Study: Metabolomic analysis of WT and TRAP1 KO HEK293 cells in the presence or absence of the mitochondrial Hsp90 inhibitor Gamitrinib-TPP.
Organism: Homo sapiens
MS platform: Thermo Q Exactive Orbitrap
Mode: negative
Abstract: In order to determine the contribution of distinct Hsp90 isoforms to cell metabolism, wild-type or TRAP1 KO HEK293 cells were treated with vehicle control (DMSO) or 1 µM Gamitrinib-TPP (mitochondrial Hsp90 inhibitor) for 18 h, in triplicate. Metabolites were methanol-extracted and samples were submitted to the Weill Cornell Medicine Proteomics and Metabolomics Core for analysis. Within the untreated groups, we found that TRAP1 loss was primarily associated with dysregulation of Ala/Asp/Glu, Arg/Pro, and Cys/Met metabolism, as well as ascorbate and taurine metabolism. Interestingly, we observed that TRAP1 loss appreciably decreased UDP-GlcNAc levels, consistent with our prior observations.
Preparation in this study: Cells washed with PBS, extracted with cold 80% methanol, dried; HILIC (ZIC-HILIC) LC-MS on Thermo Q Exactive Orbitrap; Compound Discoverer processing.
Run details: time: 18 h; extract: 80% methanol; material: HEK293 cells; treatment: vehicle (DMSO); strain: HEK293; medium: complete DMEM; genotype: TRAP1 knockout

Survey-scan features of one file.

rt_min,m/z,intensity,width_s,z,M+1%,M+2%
12.59,210.932,7.3e4,9,-,-,-
12.59,336.899,7.0e4,5,-,-,-
12.59,272.883,6.7e4,9,-,-,-
12.59,181.010,5.2e4,9,-,-,-
12.59,710.061,4.3e4,6,-,-,-
12.59,128.933,4.1e4,63,-,-,-
12.59,202.036,4.1e4,11,-,-,-
12.59,141.011,3.6e4,13,-,-,-
12.59,265.148,3.5e4,18,-,-,-
12.59,644.037,3.3e4,5,-,-,-
12.59,264.979,3.1e4,5,-,-,-
12.59,196.002,2.9e4,9,-,-,-
12.59,167.046,2.6e4,15,-,-,-
12.59,187.061,2.5e4,12,-,-,-
12.61,306.990,2.5e5,6,-,-,-
12.61,363.984,2.1e5,8,-,-,-
12.61,360.016,2.0e5,9,-,-,-
12.61,329.988,1.7e5,6,-,-,-
12.61,219.062,1.4e5,8,-,-,-
12.61,231.028,1.3e5,11,-,-,-
12.61,246.073,1.2e5,13,-,-,-
12.61,270.968,8.7e4,6,-,-,-
12.61,606.118,8.7e4,10,-,-,-
12.61,351.969,8.4e4,17,-,-,-
12.61,367.972,7.0e4,5,-,-,-
12.61,91.030,3.8e4,60,-,-,-
12.61,606.142,2.7e4,10,-,-,-
12.64,319.037,2.8e5,8,-,-,-
12.64,146.028,1.3e5,24,-,-,-
12.64,253.924,1.3e5,5,-,-,-
12.64,726.043,1.1e5,6,-,-,-
12.64,260.976,1.1e5,6,-,-,-
12.64,386.902,1.1e5,5,-,-,-
12.64,399.010,5.6e4,9,-,-,-
12.64,748.029,5.3e4,5,-,-,-
12.64,467.091,3.8e4,9,-,-,-
12.64,151.521,3.6e4,10,-,-,-
12.64,111.031,3.2e4,22,-,-,-
12.66,308.006,2.3e5,10,-,-,-
12.66,329.951,1.7e5,5,-,-,-
12.66,255.913,1.7e5,5,-,-,-
12.66,332.891,1.7e5,4,-,-,-
12.66,336.887,1.5e5,6,-,-,-
12.66,272.924,1.5e5,4,-,-,-
12.66,386.956,1.4e5,5,-,-,-
12.66,392.858,1.4e5,4,-,-,-
12.66,296.870,1.2e5,4,-,-,-
12.66,224.024,1.1e5,13,-,-,-
12.66,256.910,1.1e5,5,-,-,-
12.66,481.090,9.6e4,8,-,-,-
12.66,356.862,8.5e4,4,-,-,-
12.66,427.964,8.5e4,5,-,-,-
12.66,274.872,8.1e4,4,-,-,-
12.66,166.015,7.7e4,22,-,-,-
12.66,298.932,7.3e4,5,-,-,-
12.66,173.009,4.6e4,14,-,-,-
12.66,169.087,3.8e4,30,-,-,-
12.66,138.980,3.1e4,13,-,-,-
12.66,120.032,2.9e4,44,-,-,-
12.66,219.176,2.6e4,20,-,-,-
12.68,405.983,1.9e5,8,-,-,-
12.68,523.999,1.6e5,8,-,-,-
12.68,364.945,1.3e5,6,-,-,-
12.68,241.060,1.0e5,15,-,-,-
12.68,272.018,8.8e4,6,-,-,-
12.68,454.839,8.8e4,8,-,-,-
12.68,256.918,7.2e4,6,-,-,-
12.68,252.019,6.5e4,15,-,-,-
12.68,704.061,6.2e4,5,-,-,-
12.68,103.015,5.7e4,84,-,-,-
12.68,503.960,5.3e4,5,-,-,-
12.68,406.902,4.8e4,9,-,-,-
12.68,621.981,4.0e4,4,-,-,-
12.68,665.221,2.5e4,11,-,-,-
12.70,402.995,1.2e5,6,-,-,-
12.70,135.045,1.2e5,30,-,-,-
12.70,424.966,8.1e4,13,-,-,-
12.70,154.975,6.6e4,15,-,-,-
12.70,209.013,6.0e4,24,-,-,-
12.70,329.005,5.4e4,6,-,-,-
12.70,140.047,3.6e4,15,-,-,-
12.70,90.011,2.9e4,13,-,-,-
12.70,182.046,2.6e4,10,-,-,-
12.72,154.928,8.0e4,89,-,-,-
12.72,261.029,6.8e4,19,-,-,-
12.72,94.030,4.9e4,441,-,-,-
12.72,192.023,3.9e4,10,-,-,-
12.72,159.103,3.2e4,67,-,-,-
12.72,133.992,2.8e4,12,-,-,-
12.74,96.995,1.6e5,26,-,-,-
12.74,195.018,1.2e5,26,-,-,-
12.74,652.762,9.9e4,19,-,-,-
12.74,245.007,6.8e4,18,-,-,-
12.74,194.988,3.3e4,31,-,-,-
12.74,289.999,2.9e4,17,-,-,-
12.74,150.056,2.5e4,6,-,-,-
12.74,130.040,2.5e4,12,-,-,-
12.76,197.895,8.8e4,36,-,-,-
12.76,192.014,7.9e4,28,-,-,-
12.76,392.905,7.7e4,19,-,-,-
12.76,554.781,4.0e4,31,-,-,-
12.76,409.146,3.9e4,34,-,-,-
12.76,583.796,3.3e4,29,-,-,-
12.78,134.943,3.1e5,23,-,-,-
12.78,73.030,2.6e5,70,-,-,-
12.78,189.052,2.1e5,19,-,-,-
12.78,385.972,9.9e4,22,-,-,-
12.78,496.863,8.9e4,13,-,-,-
12.78,706.822,8.8e4,18,-,-,-
12.78,214.996,7.2e4,13,-,-,-
12.78,280.036,6.7e4,21,-,-,-
12.78,141.013,6.1e4,20,-,-,-
12.78,124.991,5.8e4,24,-,-,-
12.78,121.039,5.2e4,400,-,-,-
12.78,322.045,3.5e4,14,-,-,-
12.78,117.031,3.4e4,27,-,-,-
12.78,155.010,3.0e4,13,-,-,-
12.78,218.933,2.9e4,13,-,-,-
12.81,158.925,2.9e5,17,-,-,-
12.81,608.839,1.8e5,23,-,-,-
12.81,99.009,1.5e5,189,-,-,-
12.81,586.857,1.4e5,14,-,-,-
12.81,398.886,1.1e5,13,-,-,-
12.81,330.880,9.8e4,48,-,-,-
12.81,730.768,8.7e4,9,-,-,-
12.81,139.980,7.0e4,23,-,-,-
12.81,728.805,6.0e4,35,-,-,-
12.81,164.957,5.5e4,30,-,-,-
12.81,308.058,4.7e4,39,-,-,-
12.81,73.233,4.0e4,17,-,-,-
12.81,122.966,2.9e4,8,-,-,-
12.81,122.033,2.8e4,10,-,-,-
12.83,140.977,2.6e5,13,-,-,-
12.83,232.902,9.6e4,53,-,-,-
12.83,538.819,5.4e4,29,-,-,-
12.83,82.041,5.3e4,272,-,-,-
12.83,116.044,4.8e4,298,-,-,-
12.83,233.155,4.7e4,376,-,-,-
12.83,187.002,4.1e4,10,-,-,-
12.83,244.005,3.5e4,13,-,-,-
12.83,316.869,3.4e4,12,-,-,-
12.83,82.030,2.7e4,9,-,-,-
12.85,86.025,1.6e5,493,-,-,-
12.85,176.928,1.4e5,22,-,-,-
12.85,176.930,1.1e5,12,-,-,-
12.85,292.910,7.9e4,21,-,-,-
12.85,489.993,5.8e4,17,-,-,-
12.85,194.929,5.3e4,15,-,-,-
12.85,415.846,5.2e4,19,-,-,-
12.85,139.938,5.2e4,38,-,-,-
12.85,828.749,5.1e4,17,-,-,-
12.85,423.162,4.9e4,26,-,-,-
12.85,185.082,4.8e4,10,-,-,-
12.85,296.895,4.7e4,47,-,-,-
12.85,684.840,4.2e4,10,-,-,-
12.85,184.986,4.0e4,30,-,-,-
12.85,316.910,3.6e4,43,-,-,-
12.85,194.878,3.2e4,19,-,-,-
12.85,826.785,2.9e4,17,-,-,-
12.87,193.953,2.2e5,38,-,-,-
12.87,135.045,1.1e5,10,-,-,-
12.87,113.044,1.0e5,24,-,-,-
12.87,436.828,8.4e4,43,-,-,-
12.87,526.833,4.3e4,32,-,-,-
12.87,96.978,4.2e4,25,-,-,-
12.87,154.995,2.9e4,25,-,-,-
12.87,219.175,2.8e4,10,-,-,-
12.87,83.050,2.7e4,9,-,-,-
12.89,96.996,1.2e5,14,-,-,-
12.89,454.977,9.9e4,18,-,-,-
12.89,175.025,4.9e4,40,-,-,-
12.89,414.886,4.8e4,31,-,-,-
12.89,804.803,4.5e4,18,-,-,-
12.89,274.913,3.8e4,26,-,-,-
12.89,359.004,2.6e4,9,-,-,-
12.91,120.038,2.2e5,484,-,-,-
12.91,96.974,1.4e5,22,-,-,-
12.91,160.025,7.2e4,17,-,-,-
12.91,194.976,3.1e4,8,-,-,-
12.91,198.959,3.0e4,38,-,-,-
12.91,180.977,2.8e4,14,-,-,-
12.91,194.919,2.4e4,14,-,-,-
12.91,550.779,2.4e4,16,-,-,-
12.94,752.752,3.6e4,30,-,-,-
12.94,99.028,2.9e4,14,-,-,-
12.94,150.056,2.6e4,10,-,-,-
12.96,432.857,2.2e5,38,-,-,-
12.96,358.003,4.6e4,18,-,-,-
12.96,680.797,3.4e4,9,-,-,-
12.96,156.042,2.9e4,6,-,-,-
12.96,167.046,2.5e4,8,-,-,-
12.96,194.916,2.3e4,17,-,-,-
12.98,534.805,2.0e5,41,-,-,-
12.98,632.787,1.2e5,36,-,-,-
12.98,674.747,3.7e4,16,-,-,-
12.98,198.893,3.1e4,18,-,-,-
12.98,574.938,2.7e4,12,-,-,-
12.98,414.858,2.5e4,29,-,-,-
13.00,135.045,1.2e5,7,-,-,-
13.00,428.857,9.9e4,38,-,-,-
13.00,289.116,5.6e4,13,-,-,-
13.00,159.965,3.2e4,17,-,-,-
13.00,681.778,2.9e4,16,-,-,-
13.02,630.824,1.0e5,38,-,-,-
13.02,572.792,6.9e4,27,-,-,-
13.04,654.769,4.8e4,40,-,-,-
13.04,457.857,3.2e4,14,-,-,-
13.04,396.843,3.2e4,13,-,-,-
13.04,182.046,2.6e4,16,-,-,-
13.04,190.036,2.6e4,17,-,-,-
13.04,149.061,2.5e4,16,-,-,-
13.07,162.956,4.0e4,22,-,-,-
13.07,136.948,3.3e4,18,-,-,-
13.07,118.030,2.4e4,8,-,-,-
13.07,354.839,2.3e4,16,-,-,-
13.09,336.877,6.0e4,25,-,-,-
13.09,360.876,2.5e4,23,-,-,-
13.11,335.879,1.1e5,38,-,-,-
13.11,458.853,1.0e5,44,-,-,-
13.11,164.072,5.0e4,137,-,-,-
13.11,169.051,2.8e4,12,-,-,-
13.13,352.890,2.9e5,29,-,-,-
13.13,284.948,1.5e5,13,-,-,-
13.13,474.813,1.4e5,26,-,-,-
13.13,171.103,6.3e4,443,-,-,-
13.13,102.028,5.5e4,60,-,-,-
13.13,172.025,5.1e4,22,-,-,-
13.13,436.803,4.3e4,16,-,-,-
13.13,142.026,4.3e4,22,-,-,-
13.13,155.009,3.1e4,21,-,-,-
13.13,534.780,3.0e4,17,-,-,-
13.13,237.902,3.0e4,20,-,-,-
13.13,192.023,2.9e4,10,-,-,-
13.13,145.020,2.8e4,7,-,-,-
13.13,119.039,2.7e4,12,-,-,-
13.13,157.014,2.4e4,13,-,-,-
13.13,118.970,2.3e4,9,-,-,-
13.15,242.991,2.5e5,13,-,-,-
13.15,103.004,1.6e5,32,-,-,-
13.15,492.824,4.3e4,20,-,-,-
13.15,205.035,2.9e4,20,-,-,-
13.15,186.041,2.6e4,10,-,-,-
13.15,130.040,2.5e4,16,-,-,-
13.17,135.045,1.1e5,13,-,-,-
13.17,241.060,1.0e5,39,-,-,-
13.17,130.059,4.0e4,391,-,-,-
13.17,376.835,2.8e4,14,-,-,-
13.17,339.200,2.6e4,8,-,-,-
13.17,300.909,2.4e4,20,-,-,-
13.20,289.033,2.6e5,17,-,-,-
13.20,387.010,9.9e4,17,-,-,-
13.20,365.120,6.1e4,16,-,-,-
13.20,378.887,5.8e4,36,-,-,-
13.20,197.012,4.3e4,39,-,-,-
13.20,472.823,4.3e4,27,-,-,-
13.20,156.013,3.1e4,49,-,-,-
13.22,434.865,2.2e5,36,-,-,-
13.22,532.842,1.9e5,48,-,-,-
13.22,554.826,6.0e4,23,-,-,-
13.22,134.036,5.2e4,89,-,-,-
13.22,652.806,4.0e4,27,-,-,-
13.22,401.016,3.3e4,12,-,-,-
13.22,280.983,3.1e4,10,-,-,-
13.22,152.047,2.8e4,26,-,-,-
13.22,168.067,2.7e4,14,-,-,-
13.22,102.031,2.5e4,17,-,-,-
13.22,84.009,2.3e4,9,-,-,-
13.24,480.982,2.3e5,17,1,13,-
13.24,119.025,4.2e4,356,-,-,-
13.24,450.839,3.8e4,33,-,-,-
13.24,498.845,3.1e4,26,-,-,-
13.24,144.981,2.8e4,35,-,-,-
13.24,244.986,2.6e4,14,-,-,-
13.24,167.046,2.6e4,52,-,-,-
13.24,163.025,2.4e4,13,-,-,-
13.26,281.979,6.8e4,18,-,-,-
13.26,504.053,5.3e4,13,-,-,-
13.26,548.815,4.0e4,27,-,-,-
13.26,122.033,2.9e4,9,-,-,-
13.26,115.007,2.6e4,10,-,-,-
13.26,220.943,2.4e4,23,-,-,-
13.28,188.057,6.4e4,16,-,-,-
13.28,194.997,5.8e4,40,-,-,-
13.28,241.012,3.9e4,14,-,-,-
13.28,556.788,2.9e4,29,-,-,-
13.28,128.041,2.7e4,17,-,-,-
13.28,128.072,2.4e4,32,-,-,-
13.33,133.009,2.9e5,8,-,-,-
13.33,454.839,1.2e5,34,-,-,-
13.33,356.862,9.8e4,30,-,-,-
13.33,133.023,7.6e4,14,-,-,-
13.33,476.821,6.2e4,22,-,-,-
13.33,167.002,6.1e4,19,-,-,-
13.33,173.009,4.9e4,16,-,-,-
13.33,449.082,3.4e4,10,-,-,-
13.35,133.018,2.9e5,14,-,-,-
13.35,456.847,7.2e4,20,-,-,-
13.35,352.914,6.3e4,17,-,-,-
13.35,294.084,5.5e4,18,-,-,-
13.35,352.861,5.2e4,26,-,-,-
13.35,237.981,4.7e4,16,-,-,-
13.35,457.158,3.5e4,13,-,-,-
13.35,156.925,3.0e4,44,-,-,-
13.37,275.022,1.5e5,12,-,-,-
13.37,252.973,9.5e4,14,-,-,-
13.37,338.989,3.8e4,28,-,-,-
13.37,274.026,3.7e4,10,-,-,-
13.37,158.989,2.6e4,35,-,-,-
13.39,336.887,2.5e5,30,-,-,-
13.39,238.977,1.6e5,17,-,-,-
13.39,254.937,9.9e4,18,-,-,-
13.39,303.013,8.9e4,14,-,-,-
13.39,396.854,5.5e4,14,-,-,-
13.39,574.800,5.0e4,27,-,-,-
13.39,350.950,3.3e4,9,-,-,-
13.39,219.176,2.5e4,22,-,-,-
13.39,156.042,2.4e4,21,-,-,-
13.41,351.105,1.5e5,16,-,-,-
13.41,308.992,4.4e4,10,-,-,-
13.41,152.035,4.1e4,258,-,-,-
13.41,294.906,3.1e4,18,-,-,-
13.41,125.044,2.6e4,14,-,-,-
13.43,71.014,2.2e5,21,-,-,-
13.43,308.969,1.7e5,19,-,-,-
13.43,358.869,3.1e4,16,-,-,-
13.43,215.018,2.4e4,12,-,-,-
13.46,315.958,1.1e5,17,-,-,-
13.46,132.975,9.9e4,15,-,-,-
13.46,149.061,2.8e4,28,-,-,-
13.46,606.077,2.6e4,9,-,-,-
13.46,155.010,2.5e4,12,-,-,-
13.46,133.031,2.4e4,9,-,-,-
13.48,319.044,8.0e4,27,-,-,-
13.48,147.020,7.6e4,354,-,-,-
13.48,362.051,3.0e4,12,-,-,-
13.50,210.008,2.6e5,17,-,-,-
13.50,392.943,8.5e4,13,-,-,-
13.50,326.935,6.9e4,18,-,-,-
13.50,393.045,4.2e4,5,-,-,-
13.50,685.016,4.1e4,15,-,-,-
13.50,393.935,3.5e4,17,-,-,-
13.50,282.958,2.9e4,15,-,-,-
13.50,472.910,2.9e4,8,-,-,-
13.50,141.013,2.6e4,13,-,-,-
13.52,394.932,1.6e5,15,-,-,-
13.52,235.992,1.2e5,22,-,-,-
13.52,313.969,1.1e5,10,-,-,-
13.52,349.055,5.0e4,24,-,-,-
13.52,220.887,3.2e4,41,-,-,-
13.52,417.021,2.6e4,18,-,-,-
13.54,723.935,1.5e5,18,-,-,-
13.54,246.968,9.5e4,15,-,-,-
13.54,145.062,9.2e4,10,-,-,-
13.54,535.038,7.2e4,14,-,-,-
13.54,701.952,6.1e4,17,-,-,-
13.54,454.977,3.9e4,14,-,-,-
13.54,271.931,3.5e4,17,-,-,-
13.54,144.042,2.6e4,9,-,-,-
13.54,90.011,2.5e4,14,-,-,-
13.56,182.997,1.3e5,20,-,-,-
13.56,166.975,1.0e5,15,-,-,-
13.56,587.033,5.1e4,15,-,-,-
13.56,320.453,4.4e4,15,-,-,-
13.56,149.024,4.2e4,225,-,-,-
13.56,282.463,3.3e4,11,-,-,-
13.58,301.475,1.7e5,13,-,-,-
13.58,311.470,1.2e5,18,2,31,-
13.58,96.960,6.7e4,28,-,-,-
13.58,643.031,5.9e4,9,-,-,-
13.58,641.922,5.9e4,20,-,-,-
13.58,89.007,5.0e4,91,-,-,-
13.58,378.982,3.9e4,13,-,-,-
13.58,324.946,3.8e4,11,-,-,-
13.60,264.474,1.8e5,17,-,-,-
13.60,583.969,1.6e5,15,1,20,-
13.60,174.993,9.5e4,19,-,-,-
13.60,516.973,8.5e4,11,2,37,-
13.60,604.972,7.0e4,14,-,-,-
13.60,252.993,5.7e4,18,-,-,-
13.60,146.010,5.1e4,17,-,-,-
13.60,124.052,2.7e4,18,-,-,-
13.60,182.046,2.7e4,31,-,-,-
13.63,565.958,1.6e5,14,1,20,-
13.63,312.464,1.6e5,14,2,27,-
13.63,294.485,1.2e5,17,-,-,-
13.63,170.997,9.1e4,82,-,-,-
13.63,337.000,8.9e4,14,-,-,-
13.63,281.464,7.1e4,13,-,-,-
13.63,505.958,6.3e4,8,-,-,-
13.63,126.500,5.4e4,14,-,-,-
13.63,609.967,4.6e4,20,-,-,-
13.63,163.025,4.1e4,46,-,-,-
13.63,169.026,2.9e4,43,-,-,-
13.63,200.987,2.9e4,15,-,-,-
13.63,661.949,2.6e4,6,-,-,-
13.65,416.966,1.4e5,15,-,-,-
13.65,647.936,1.2e5,22,-,-,-
13.65,645.928,7.5e4,17,-,-,-
13.65,745.917,7.4e4,20,-,-,-
13.65,843.900,3.8e4,18,-,-,-
